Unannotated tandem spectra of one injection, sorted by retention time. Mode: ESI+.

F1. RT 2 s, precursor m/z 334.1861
strong (>30%): 317.2334 97.0965 316.2494
medium (5-30%): 113.1043 101.0521 169.1078 115.1112 157.1549 171.0415 299.1960 123.0493 149.0361 167.0751 109.0453

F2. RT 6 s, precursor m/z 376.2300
strong (>30%): 359.0056 157.0264
medium (5-30%): 99.0112 341.1393 97.0580 331.0551 313.1023 113.0035 169.1331 115.0205 299.0874 246.2092 141.1169 111.0668

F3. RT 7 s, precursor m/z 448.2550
strong (>30%): 431.1940 413.2414
medium (5-30%): 318.1897 169.0788 430.1999 385.1623 371.1638 157.0270 123.0479 403.2580 113.1110 115.0711 109.1049 141.0851

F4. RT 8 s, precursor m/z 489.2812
strong (>30%): 472.2524 471.2463 480.9397
medium (5-30%): 429.3194 454.3620 359.2080 401.2502 431.2686 391.0997 443.1437 369.2606 255.0209 269.1289 470.5078

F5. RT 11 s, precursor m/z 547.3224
strong (>30%): 529.3543 530.3279 417.1975 528.5638
medium (5-30%): 512.3228 487.2531 449.0514 489.2825 427.3729 459.1866 473.3302 471.3646 502.3388 485.3106

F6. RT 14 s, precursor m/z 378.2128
strong (>30%): 361.2286 360.2457 99.0895 157.0485
medium (5-30%): 115.0217 97.0832 113.0695 111.1186 248.1611 101.0861 123.0728 343.2419 141.0773 315.2471

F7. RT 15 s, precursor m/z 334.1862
strong (>30%): 317.1280 316.2044 97.0981 169.0338
medium (5-30%): 101.0216 171.0221 113.1026 299.2433 157.0673 115.1089 99.1201 109.0595 149.0495 289.2187

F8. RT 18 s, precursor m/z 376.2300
strong (>30%): 359.1672 157.0583 99.0336 341.2218
medium (5-30%): 358.3984 331.1631 97.0235 313.0461 246.1183 113.0733 115.0359 169.0644 299.0941 141.1156

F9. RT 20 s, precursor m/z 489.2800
strong (>30%): 471.3634 472.2760 480.7926
medium (5-30%): 429.1880 431.2568 454.3455 391.3020 359.3181 401.2479 369.2765 443.4031 122.9998 285.0621 373.3620

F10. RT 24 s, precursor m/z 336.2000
strong (>30%): 318.2127 319.2070
medium (5-30%): 115.1311 301.2637 276.2181 278.2120 222.2718 248.2308 290.2262 113.1282 157.1625 218.1549 291.2465 121.1524

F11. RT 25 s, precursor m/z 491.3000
strong (>30%): 473.2273 474.2621 431.2948
medium (5-30%): 456.3462 361.2279 433.2622 403.3334 455.2230 447.2418 393.1407 446.2811 377.2263 305.3133 321.2978

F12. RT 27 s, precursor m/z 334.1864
strong (>30%): 317.1777 316.1655 171.1321
medium (5-30%): 169.1269 157.1819 97.1249 115.0594 101.0928 109.0924 167.1170 299.2091 113.0242 99.0396 123.1206

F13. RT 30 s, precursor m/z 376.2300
strong (>30%): 359.1778 157.0531 341.1989
medium (5-30%): 99.0683 358.3250 331.2155 313.1657 97.0491 169.1567 113.0832 299.1757 246.2415 115.1337 123.1283

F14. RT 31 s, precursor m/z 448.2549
strong (>30%): 431.1700
medium (5-30%): 430.2642 413.1981 318.2352 169.0434 385.2894 115.0461 157.0599 98.9849 371.2267 123.0856 97.0769 403.2656 113.1036

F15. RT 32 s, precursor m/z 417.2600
strong (>30%): 401.1631
medium (5-30%): 373.0797 383.1413 355.1260 400.4033 341.1842 98.9876 157.0807 169.0893 358.1623 123.0771 337.1783 113.0349 111.1049

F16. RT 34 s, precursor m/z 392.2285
strong (>30%): 375.1588 374.3213
medium (5-30%): 357.2297 157.0706 113.0803 99.0229 97.0620 262.2357 115.0661 329.2373 123.1248 332.1838 127.1226 111.1183

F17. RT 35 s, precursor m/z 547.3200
strong (>30%): 529.3516 530.3305 417.2836 528.6431 449.0595
medium (5-30%): 459.2451 512.3351 487.3211 427.2866 503.3237 357.2270 470.2782 489.3770 433.3469

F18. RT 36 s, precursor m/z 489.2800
strong (>30%): 472.3371 471.3006 480.8762 391.0559
medium (5-30%): 454.3251 426.2796 431.3567 369.2929 429.3672 443.5301 401.3117 359.2187 444.3541 327.0187

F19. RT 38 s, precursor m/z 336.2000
strong (>30%): 318.1771 319.1265
medium (5-30%): 276.0565 123.0999 301.1974 248.2358 115.1422 101.0603 131.1006 111.1180 207.2002 274.2042 290.2461 251.2559

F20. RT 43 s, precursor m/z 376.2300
strong (>30%): 359.1901 157.0493 341.1750 99.0376
medium (5-30%): 358.3526 376.2323 97.0882 113.0491 313.1928 246.1838 169.2034 331.2765 299.2343 111.1152

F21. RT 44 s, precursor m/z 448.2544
strong (>30%): 431.2220 413.1706 430.4171 318.2841 169.0873
medium (5-30%): 385.2773 99.0313 115.0566 157.0443 97.0444 123.0550 371.0835 403.2102 113.1186

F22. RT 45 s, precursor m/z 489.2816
strong (>30%): 471.2313 472.3149 480.8490
medium (5-30%): 454.3372 359.3068 391.1968 431.2172 445.2751 401.2494 369.1849 429.3150 444.3814 426.3484 413.3730

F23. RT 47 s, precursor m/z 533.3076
strong (>30%): 533.3154 515.1814 516.2067 524.8065 403.2620 498.2541 473.2373 435.1042
medium (5-30%): 475.2780 445.2367 413.2313 457.3522 343.2484 329.2181

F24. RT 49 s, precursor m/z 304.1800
strong (>30%): 287.1120
medium (5-30%): 286.2754 269.0643 99.0777 227.1794 244.0678 259.1682 215.1160
weak (<5%): 241.0733 169.0722 127.1346 113.0905 258.2520 157.1365

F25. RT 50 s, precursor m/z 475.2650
strong (>30%): 459.2905
medium (5-30%): 441.2328 458.5047 346.3213 431.0516 399.3190 113.0601 413.2001 123.1622 378.0068 157.1514 457.5071
weak (<5%): 111.0624 401.3370

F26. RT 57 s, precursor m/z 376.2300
strong (>30%): 359.1718 157.0697 341.1462 99.0434
medium (5-30%): 358.3116 97.0439 331.3055 113.0583 246.2129 123.1087 169.1051 313.1441 299.1030 115.0982

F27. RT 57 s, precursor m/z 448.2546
strong (>30%): 431.2008 413.1244 318.1328
medium (5-30%): 430.1659 403.1936 169.0772 99.0151 385.2528 157.1032 115.0886 109.0951 123.0513 97.0592 141.0386

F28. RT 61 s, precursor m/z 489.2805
strong (>30%): 471.1432 472.1884 480.7796 429.2799
medium (5-30%): 431.1848 454.2953 453.2667 412.3168 391.0300 415.1547 369.2299 401.1216 123.0230 443.2224

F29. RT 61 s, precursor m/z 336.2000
strong (>30%): 318.2089 101.0596 222.1494 97.0645 99.0436 204.1341 115.0751 138.0921 134.0502 165.0908 94.8645 101.0798
medium (5-30%): 123.8557 90.0350

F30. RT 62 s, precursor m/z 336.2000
strong (>30%): 318.2651 319.2648
medium (5-30%): 301.1587 276.1685 123.1289 97.1340 278.2459 115.1398 300.2688 113.1381 248.1985 291.1546 178.2146 290.2209

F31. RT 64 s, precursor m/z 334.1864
strong (>30%): 317.2121 97.0790 316.1984
medium (5-30%): 169.0858 101.0223 171.1084 113.1047 115.0901 157.0393 167.0258 109.0956 149.0606 99.0670 289.2017

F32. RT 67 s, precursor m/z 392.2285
strong (>30%): 375.1745 374.2437 357.2053
medium (5-30%): 157.0221 113.0398 99.0466 97.0314 329.1194 262.1122 127.0998 123.0619 115.0899 141.0929 332.1772

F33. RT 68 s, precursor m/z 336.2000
strong (>30%): 318.1960 319.1832
medium (5-30%): 278.2658 115.1070 301.2962 276.1452 236.2249 290.2369 277.1863 273.2095 248.2325 99.1277 285.2354 258.1989

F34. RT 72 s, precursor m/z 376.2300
strong (>30%): 359.0704 157.0679 99.0322 341.1122
medium (5-30%): 331.3001 97.1030 246.1905 299.2282 113.0645 169.1166 316.0311 123.1410 115.1180 313.2445

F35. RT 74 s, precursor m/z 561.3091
strong (>30%): 561.3071 543.2889 544.2650 431.1783 526.3736
medium (5-30%): 501.2094 463.1417 503.2906 473.1878 515.0135 516.2169 485.3282 517.2551 245.1383

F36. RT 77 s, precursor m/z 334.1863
strong (>30%): 317.2229 334.1862 316.1939
medium (5-30%): 101.0607 169.1810 99.1025 112.9873 109.1161 299.1848 171.1127 149.0089 115.1457 111.0726 274.1751

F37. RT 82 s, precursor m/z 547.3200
strong (>30%): 547.3233 529.5171 528.6884 530.4452 417.2055
medium (5-30%): 512.2689 487.3059 449.1344 489.3809 459.3445 501.2891 361.2234 511.2900 503.3810

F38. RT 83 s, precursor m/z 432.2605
strong (>30%): 416.2011 415.1864
medium (5-30%): 373.1404 398.2727 397.1789 387.3015 370.2868 388.3794 334.9096 382.2900 303.2577 329.3352 345.2579 113.0558

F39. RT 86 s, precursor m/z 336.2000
strong (>30%): 318.2361 319.2180
medium (5-30%): 301.2394 123.1243 115.1059 300.2929 276.1770 278.2616 99.1364 157.2043 141.1121 222.2735 113.1356 248.2676

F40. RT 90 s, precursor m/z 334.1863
strong (>30%): 317.2450 334.1849 316.2707 115.1039
medium (5-30%): 97.0198 169.0700 113.1147 101.0792 171.0938 99.0689 157.0822 111.0675 299.1524 167.0956

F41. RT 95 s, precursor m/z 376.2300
strong (>30%): 359.1530 157.0033 341.1248 99.0336
medium (5-30%): 113.0277 123.0826 97.1314 313.1560 331.1686 246.1614 115.0932 141.1440 169.0551 111.1496

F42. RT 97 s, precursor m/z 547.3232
strong (>30%): 529.4260 530.2501 417.2040 528.6852 512.2216
medium (5-30%): 487.1721 449.0821 489.2755 359.0392 503.2666 459.2247 427.2724 511.2595 343.1765

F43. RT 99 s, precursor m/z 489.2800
strong (>30%): 489.2800 471.2641 472.2435 480.8308
medium (5-30%): 359.2729 429.2683 401.1637 426.3479 431.2888 453.4908 391.0463 445.3995 454.2712 444.3130

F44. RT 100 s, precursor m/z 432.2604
strong (>30%): 416.2073 415.2957
medium (5-30%): 373.1870 398.2994 375.1680 335.0450 388.3601 345.2508 387.1925 356.2807 397.3770 313.1897 357.2458 99.0881

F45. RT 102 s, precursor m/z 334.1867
strong (>30%): 317.1953 316.2421
medium (5-30%): 299.1885 169.1547 97.0403 157.0546 171.1542 99.0343 115.1252 167.1953 111.0473 113.1423 274.2314 149.0949

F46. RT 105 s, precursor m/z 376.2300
strong (>30%): 359.0753 157.0557 341.1716 99.0491
medium (5-30%): 113.0479 313.2600 331.2051 246.1615 115.0607 299.1250 141.1639 169.1420
weak (<5%): 101.1202 357.4286

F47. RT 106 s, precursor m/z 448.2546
strong (>30%): 431.2125 413.1103 318.1700
medium (5-30%): 430.2956 169.0310 115.0579 157.1115 385.2048 403.2123 99.0264 371.1934 97.0752 123.0597 113.0867

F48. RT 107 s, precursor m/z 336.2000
strong (>30%): 318.1923 319.2554
medium (5-30%): 301.2088 99.1041 97.0642 123.1188 292.2733 290.1978 276.1582 274.2218 248.2925 113.0682 291.1698 300.2722

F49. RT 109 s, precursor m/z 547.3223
strong (>30%): 529.4161 528.6685 530.3279 417.2654 512.3411 487.2410
medium (5-30%): 449.1516 488.9410 503.2717 459.2383 473.1117 470.2938 471.5598 447.3627

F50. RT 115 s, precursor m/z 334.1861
strong (>30%): 317.1160 316.2717 97.0345
medium (5-30%): 156.9824 170.9545 169.1667 113.0529 115.1331 149.1300 299.1868 99.0500 131.0504 215.1974 167.1034

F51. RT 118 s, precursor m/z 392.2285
strong (>30%): 375.1781 374.3015 357.1286
medium (5-30%): 113.1337 157.0248 99.1347 329.0702 97.0525 115.0792 111.0767 280.2240 171.0860 262.1473 169.2066

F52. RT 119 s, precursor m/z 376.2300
strong (>30%): 359.1313 157.0444 341.1906 99.0286
medium (5-30%): 358.3114 331.2243 169.0345 313.1525 97.0340 123.0281 113.0270 111.1013 246.0872 299.1451

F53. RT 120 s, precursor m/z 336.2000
strong (>30%): 318.2510 319.1863
medium (5-30%): 276.3067 99.1088 300.2444 123.1102 101.0811 278.2509 115.0537 112.9852 285.1733 301.2127 157.1302 294.2956

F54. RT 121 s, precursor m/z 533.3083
strong (>30%): 515.3420 516.3613 524.7947 473.3109 498.3569 403.2002 435.0198 475.3138
medium (5-30%): 514.4952 487.4847 497.3919 489.4276 521.7963 375.2384

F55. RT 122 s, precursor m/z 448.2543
strong (>30%): 431.1771 318.1750 413.1484
medium (5-30%): 99.0348 430.2747 169.1222 115.0072 371.2521 157.0117 123.1078 113.0310 403.1216 97.0968 385.1812

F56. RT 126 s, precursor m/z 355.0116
strong (>30%): 308.9897 336.9679 294.9644 292.9976
medium (5-30%): 311.0150 247.1626 239.0226 265.0109
weak (<5%): 267.1472 337.9675

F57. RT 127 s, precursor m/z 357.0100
strong (>30%): 357.0091
medium (5-30%): 296.9875 311.0032 247.0928
weak (<5%): 267.0134 252.9978 295.0093 143.0817 338.9979 313.0191 310.0098 295.9939 248.0966 229.0822

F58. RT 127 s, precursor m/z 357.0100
strong (>30%): 310.9991 338.9790 296.9506 295.0128
medium (5-30%): 247.1472 313.0589 338.3210 240.9976 310.0636
weak (<5%): 267.0923 340.0168 268.9333 311.8859 321.2638

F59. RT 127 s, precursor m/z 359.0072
strong (>30%): 313.0284 341.0222 299.0171 297.0160
medium (5-30%): 247.1024 340.0795 312.0714 315.0894 298.0629 243.0577 296.0729 229.2095
weak (<5%): 339.1121 342.3090

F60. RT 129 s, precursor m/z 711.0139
strong (>30%): 355.0121 357.0091
medium (5-30%): 711.0134 356.0154
weak (<5%): 309.0058 247.0932 294.9898 296.9874

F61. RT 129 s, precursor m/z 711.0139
strong (>30%): 355.0234 357.0052 665.1104 693.2652
medium (5-30%): 356.0134 358.0246 666.0980 694.1602 692.5980 664.2558
weak (<5%): 311.1172 667.0584 309.0240 621.1517

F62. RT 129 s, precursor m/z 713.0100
strong (>30%): 355.0121 359.0079 357.0092 713.0130
medium (5-30%): 358.0110 356.0151
weak (<5%): 667.0058

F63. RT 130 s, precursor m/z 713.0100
strong (>30%): 355.0125 359.0056 357.0206 667.1019 695.1562
medium (5-30%): 358.0443 356.0612 694.1637 666.0946 668.1658 623.2452
weak (<5%): 696.3392 313.1022 359.9838

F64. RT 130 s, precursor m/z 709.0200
strong (>30%): 354.9960
medium (5-30%): 663.0074 691.1664
weak (<5%): 356.0224 690.5325 692.1359 664.1166 665.2930 579.3859

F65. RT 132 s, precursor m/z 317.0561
strong (>30%): 271.0934 299.0720 289.0992
medium (5-30%): 300.0254 257.0961 238.8506
weak (<5%): 272.1766 300.6837 273.1528 290.1295 281.1336 241.2498 203.1795

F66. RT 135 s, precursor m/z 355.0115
strong (>30%): 309.0864 337.0590 295.0986 292.9635
medium (5-30%): 336.2283 311.0565 267.2173 247.1132 251.0834 319.2778 323.1878 255.1168 265.1389 281.2160

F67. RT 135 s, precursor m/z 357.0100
strong (>30%): 357.0089
medium (5-30%): 296.9872 311.0030 247.0927
weak (<5%): 267.0132 252.9975 143.0819 338.9985 295.0083 313.0189 240.9969 310.0100 295.9929 229.0818

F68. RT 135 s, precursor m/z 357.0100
strong (>30%): 339.2573 310.9935 297.1324
medium (5-30%): 295.1171 340.2082 183.1358 247.0536 312.0913 321.2848 315.2879 313.1555 257.1796 348.1289 169.1416

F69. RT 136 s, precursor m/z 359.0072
strong (>30%): 342.3012 341.2080
medium (5-30%): 313.0365 299.1143 340.2071 297.0250 295.3293 317.2831 247.0734 327.1231 169.2173 323.3777 312.0709
weak (<5%): 203.1010

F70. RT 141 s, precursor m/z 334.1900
strong (>30%): 317.1480 316.1779
medium (5-30%): 299.0575 113.1059 157.0106 171.0883 101.0953 115.1103 97.0542 215.0948 169.1237 257.1628 123.1384 271.1227

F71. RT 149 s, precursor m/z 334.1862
strong (>30%): 317.2425 316.1764 169.1181 171.2064
medium (5-30%): 101.0621 97.0794 149.1254 99.1063 113.0951 302.0580 156.9962 167.0896 299.2159 109.1391

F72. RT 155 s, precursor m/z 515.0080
strong (>30%): 186.9957 268.9988 104.9922
weak (<5%): 268.9173

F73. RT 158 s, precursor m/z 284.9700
strong (>30%): 120.9663 202.8863
medium (5-30%): 202.9696 104.9922 226.0269
weak (<5%): 186.9955 164.9300 225.0356 121.0092 186.9122 203.0298 197.0790 220.8970 203.0644

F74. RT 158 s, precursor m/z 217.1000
strong (>30%): 173.1397 199.2026
medium (5-30%): 171.1611 155.0879 189.2443 157.1938 159.0263
weak (<5%): 147.1231 175.1860 137.1374 129.1320 200.1888 99.1056 115.1127

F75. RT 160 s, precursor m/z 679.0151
strong (>30%): 268.9988 186.9958
medium (5-30%): 104.9922 350.9188 268.9176

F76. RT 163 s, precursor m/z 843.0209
strong (>30%): 679.0234 761.0557
medium (5-30%): 514.9943 597.0621
weak (<5%): 760.1934 677.4980

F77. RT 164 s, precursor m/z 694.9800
strong (>30%): 284.9729 268.9989 202.9698
medium (5-30%): 366.8925 186.9957 350.9188 226.9883 120.9662 284.8885
weak (<5%): 366.9767 268.9176 104.9920 390.9958

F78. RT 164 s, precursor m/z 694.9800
strong (>30%): 531.0204 612.9818
medium (5-30%): 637.0366 651.0372 530.1806 514.9869 597.0316
weak (<5%): 635.3506 448.9884

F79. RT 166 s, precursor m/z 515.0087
strong (>30%): 186.9957 268.9988 104.9922
medium (5-30%): 268.9165

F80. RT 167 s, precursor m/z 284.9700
strong (>30%): 120.9664 202.8864
medium (5-30%): 202.9699 104.9924 164.9302 197.0788 123.0418 186.9123
weak (<5%): 203.0289 220.8973 186.9957 137.0578 181.0844 211.0951

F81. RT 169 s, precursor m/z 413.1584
strong (>30%): 283.0870 325.1534 331.0641 339.1308 223.0548 267.0965 225.0181 353.1121
medium (5-30%): 395.2346 253.0929 209.0349 299.0771 281.1126 197.1902

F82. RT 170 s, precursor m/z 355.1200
strong (>30%): 209.0789 267.1201 191.0293 197.0788 225.0532 223.0943 123.0418
medium (5-30%): 181.0835 183.0627 273.0715 273.1083 180.0556 281.0982 193.0838

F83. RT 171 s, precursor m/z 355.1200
strong (>30%): 267.0907 337.1694 209.0617 224.9984 281.0670 197.0614 295.1745 273.0376 223.1489
medium (5-30%): 181.0800 255.1533 241.0256 297.0994 338.1894

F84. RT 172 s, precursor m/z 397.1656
strong (>30%): 209.0790 267.1208 123.0418 237.1101 309.1685
medium (5-30%): 137.0577 207.0997 283.1132 193.0837 223.0944 251.1264 309.1310 323.1479 121.0625

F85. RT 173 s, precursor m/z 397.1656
strong (>30%): 267.1208 379.2224 309.1423 337.1723 209.0717 283.1082 323.1295
medium (5-30%): 207.0589 237.1100 339.1765 136.9878 225.1015 251.1150 123.0355

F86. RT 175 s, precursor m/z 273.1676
strong (>30%): 255.1496 256.1033
medium (5-30%): 245.2064 231.2099 227.1499 213.1438 215.0923 189.1958 254.2849 171.2016 217.1937 229.1284 135.1212 187.0423

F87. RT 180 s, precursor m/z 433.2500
strong (>30%): 415.2354 416.2699
medium (5-30%): 373.1685 387.3120 303.0508 398.2228 375.2415 397.4426 414.3828 333.2122 345.2555 271.1236 389.1795 197.1746

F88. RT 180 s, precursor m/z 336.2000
strong (>30%): 318.2074 97.0646 101.0594 123.0803 131.0705 277.1464 115.0748 138.0912 113.1289
medium (5-30%): 318.2545 324.9093 146.9126 107.9669 294.0547

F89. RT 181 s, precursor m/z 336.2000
strong (>30%): 318.2098 319.2587
medium (5-30%): 277.1748 115.0781 131.0493 97.0991 101.1304 276.1876 301.2302 278.2141 285.1642 300.3440 113.1027 222.2042

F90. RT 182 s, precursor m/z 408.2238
strong (>30%): 390.2478 391.1658 113.0313 97.0851 115.0321 389.2350
medium (5-30%): 169.0887 99.0067 109.1033 373.1490 171.0369 123.0461 357.0655 278.1956

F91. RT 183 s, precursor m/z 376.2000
strong (>30%): 359.2010 157.0608 99.0338 341.1776
medium (5-30%): 246.2264 113.0456 331.2404 123.1429 169.1928 111.0173 97.0661 141.1149 313.1834 171.1673

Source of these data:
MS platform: LTQ Velos ETD
Study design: Plasma lipidomics (LC-MS/MS) and metabolomics of patients with undiagnosed diseases and their family members, compared with a reference population of healthy individuals. Runs include blanks and NIST plasma and pooled QC samples across batches.
Run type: pooled QC
Method: LC-MS/MS lipidomics, positive mode
Dataset: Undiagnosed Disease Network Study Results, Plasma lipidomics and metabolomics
